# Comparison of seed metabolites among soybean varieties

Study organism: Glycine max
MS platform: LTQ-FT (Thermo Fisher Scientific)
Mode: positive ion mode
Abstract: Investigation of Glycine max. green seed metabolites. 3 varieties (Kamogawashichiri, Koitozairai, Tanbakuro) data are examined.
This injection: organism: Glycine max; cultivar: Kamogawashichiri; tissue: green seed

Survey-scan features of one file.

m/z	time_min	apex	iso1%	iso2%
638.305	29.15	2.3e4	51	-
813.464	29.15	1.7e4	40	-
1284.118	29.15	8.6e3	142	-
1275.603	29.19	1.3e5	82	26
1276.106	29.19	8.8e4	116	-
1276.538	29.19	9.0e3	-	-
1275.382	29.19	8.6e3	128	-
235.181	29.46	1.3e4	11	-
1061.551	29.60	1.1e4	61	-
1245.593	29.64	8.5e4	87	29
1246.095	29.64	5.1e4	147	-
623.300	29.64	1.7e4	112	-
783.454	29.64	1.7e4	58	21
1245.488	29.64	1.1e4	76	-
1246.552	29.64	1.1e4	-	-
1254.105	29.69	1.5e4	139	-
959.522	29.78	4.8e4	65	24
380.032	29.87	9.9e3	-	-
235.180	29.91	1.6e4	15	-
235.181	30.00	1.3e4	18	-
1073.554	30.09	3.0e4	59	25
1045.557	30.17	1.2e5	61	24
1045.485	30.17	2.1e4	57	22
380.032	30.17	9.9e3	20	-
235.180	30.25	1.5e4	-	-
913.516	30.25	1.3e4	35	-
635.416	30.25	1.2e4	34	-
943.525	30.50	2.7e5	57	19
943.466	30.50	3.5e4	55	18
471.749	30.50	1.6e4	51	-
378.035	30.50	1.5e4	-	-
471.757	30.50	1.4e4	60	-
471.765	30.50	9.9e3	37	-
235.180	30.60	1.3e4	-	-
1131.560	30.73	9.0e3	55	34
235.180	30.91	1.4e4	-	-
1045.559	30.95	1.7e4	53	20
1043.543	31.08	9.5e3	65	-
1015.548	31.13	3.9e4	45	14
1029.528	31.22	3.3e4	59	21
235.181	31.44	1.4e4	-	-
913.516	31.48	8.3e4	40	10
899.501	31.56	1.9e4	52	-
269.070	31.56	1.0e4	30	-
646.109	31.60	1.4e4	36	30
269.080	31.63	1.2e5	27	2
537.154	31.63	7.9e4	28	-
269.076	31.63	2.7e4	20	8
269.084	31.63	2.2e4	19	13
269.071	31.63	1.7e4	18	-
877.356	31.63	1.6e4	51	-
269.074	31.63	1.5e4	21	-
537.135	31.63	1.4e4	32	-
537.166	31.63	1.1e4	24	-
134.539	31.63	8.5e3	-	-
1029.528	31.67	1.1e4	60	-
941.511	31.93	3.6e4	55	16
1085.552	31.96	1.6e5	59	23
542.768	31.96	1.2e4	59	-
542.758	31.96	1.0e4	63	-
797.468	32.00	6.2e4	38	8
1085.604	32.00	1.7e4	79	33
1085.638	32.00	1.3e4	64	27
380.032	32.00	9.9e3	-	-
316.284	32.11	1.0e4	31	-
714.552	32.23	9.7e3	60	-
1117.580	32.36	3.8e4	56	19
235.180	32.36	1.5e4	-	-
1039.547	32.45	6.9e4	87	-
1039.574	32.45	1.2e4	93	-
1039.476	32.45	1.1e4	89	-
1039.402	32.45	1.1e4	92	-
907.506	32.50	2.0e4	46	12
1039.441	32.50	8.8e3	102	-
893.490	32.50	8.4e3	69	-
761.449	32.55	1.4e4	58	-
980.689	32.59	1.8e4	30	-
784.553	32.59	1.7e4	-	-
784.753	32.59	1.7e4	-	-
1055.540	32.59	1.7e4	62	-
784.953	32.59	1.5e4	-	-
1054.554	32.59	1.5e4	82	-
966.434	32.59	9.5e3	-	-
773.349	32.59	8.9e3	-	-
980.939	32.63	1.2e4	76	-
981.190	32.63	8.7e3	61	-
1102.701	32.68	1.2e4	41	-
1069.558	32.78	3.0e5	52	21
923.500	32.78	4.7e4	53	17
1069.595	32.78	4.0e4	38	8
1072.569	32.82	1.8e4	-	-
1069.484	32.85	3.7e4	60	22
1069.407	32.85	2.8e4	61	18
1069.447	32.85	2.6e4	60	21
1101.698	32.85	1.7e4	-	-
534.762	32.85	1.3e4	57	-
1085.555	32.99	1.2e4	66	-
981.191	33.10	3.3e4	10	-
911.501	33.10	1.3e4	36	-
810.918	33.10	1.2e4	-	-
784.753	33.14	6.8e4	-	-
980.189	33.14	2.4e4	-	-
679.827	33.14	1.2e4	-	-
1357.648	33.14	9.5e3	80	-
784.712	33.14	8.7e3	-	-
784.511	33.14	8.4e3	31	-
980.439	33.17	4.7e4	-	-
773.349	33.17	2.7e4	-	-
980.690	33.21	5.0e4	-	-
965.933	33.21	1.9e4	86	-
773.950	33.21	1.2e4	-	-
784.954	33.24	6.1e4	6	-
773.148	33.24	2.8e4	25	-
785.555	33.24	1.5e4	-	-
810.416	33.24	1.2e4	53	-
784.776	33.24	9.5e3	-	-
784.736	33.24	8.5e3	-	-
785.154	33.28	4.1e4	-	-
966.184	33.28	2.3e4	94	-
966.434	33.31	2.7e4	-	-
773.749	33.31	1.5e4	-	-
785.755	33.31	9.5e3	-	-
1155.561	33.35	3.0e4	62	-
1156.062	33.35	8.9e3	213	-
772.948	33.39	1.4e4	-	-
784.553	33.47	5.1e4	-	-
980.940	33.47	3.9e4	-	-
784.352	33.47	3.0e4	-	-
773.549	33.47	2.4e4	-	-
981.441	33.47	2.0e4	-	-
785.354	33.51	2.9e4	-	-
235.181	33.51	1.4e4	-	-
981.691	33.51	9.4e3	-	-
795.453	33.51	9.0e3	-	-
1069.560	33.54	2.9e4	64	34
235.180	33.58	1.4e4	-	-
1041.554	33.67	2.4e4	23	-
677.375	33.67	1.3e4	47	-
694.401	33.67	9.6e3	36	-
1040.049	33.72	4.2e4	181	-
893.490	33.72	2.5e4	53	12
1039.500	33.76	1.5e4	57	-
1039.614	33.76	1.5e4	57	20
1039.547	33.80	1.2e5	62	-
1039.476	33.80	2.2e4	59	-
1039.575	33.80	2.1e4	67	-
1039.403	33.80	1.8e4	-	-
1039.441	33.80	1.8e4	64	-
235.180	33.93	1.5e4	-	-
380.032	33.93	1.1e4	-	-
981.191	33.97	2.9e4	-	-
773.950	34.01	1.2e4	-	-
784.352	34.05	2.4e4	-	-
967.185	34.05	1.4e4	-	-
784.553	34.09	4.6e4	-	-
980.440	34.09	3.4e4	109	-
966.434	34.09	3.1e4	64	-
785.354	34.09	2.8e4	-	-
966.184	34.09	2.7e4	113	-
773.749	34.09	2.2e4	-	-
980.189	34.09	2.1e4	-	-
772.948	34.09	1.4e4	-	-
784.775	34.13	1.0e4	-	-
981.691	34.13	9.9e3	-	-
784.753	34.16	6.6e4	15	-
785.154	34.16	3.5e4	-	-
773.349	34.16	3.4e4	13	-
773.549	34.16	3.2e4	-	-
784.954	34.20	5.1e4	-	-
235.180	34.20	1.4e4	22	-
1115.565	34.20	1.4e4	68	-
785.554	34.20	1.2e4	-	-
980.690	34.24	4.2e4	-	-
773.148	34.28	2.7e4	24	-
965.933	34.28	1.7e4	-	-
893.491	34.31	4.0e4	52	11
893.993	34.31	2.1e4	101	-
694.401	34.39	8.9e3	-	-
235.180	34.51	1.4e4	-	-
924.481	34.64	3.4e4	29	9
923.501	34.68	6.4e5	54	17
923.530	34.68	8.3e4	47	13
461.737	34.68	3.1e4	49	-
461.744	34.68	2.9e4	48	-
461.752	34.68	2.9e4	44	-
378.035	34.68	1.4e4	-	-
461.766	34.68	1.3e4	42	-
307.835	34.68	9.4e3	30	-
1009.502	34.81	1.5e4	51	-
785.354	34.91	1.9e4	-	-
772.948	34.95	1.5e4	-	-
476.277	35.03	2.2e4	28	-
980.189	35.11	1.3e4	-	-
714.552	35.19	2.3e4	-	-
966.935	35.19	1.9e4	-	-
235.181	35.22	1.4e4	-	-
893.380	35.38	1.3e4	56	12
910.517	35.38	1.0e4	50	-
893.572	35.38	8.5e3	57	-
893.937	35.38	8.4e3	-	-
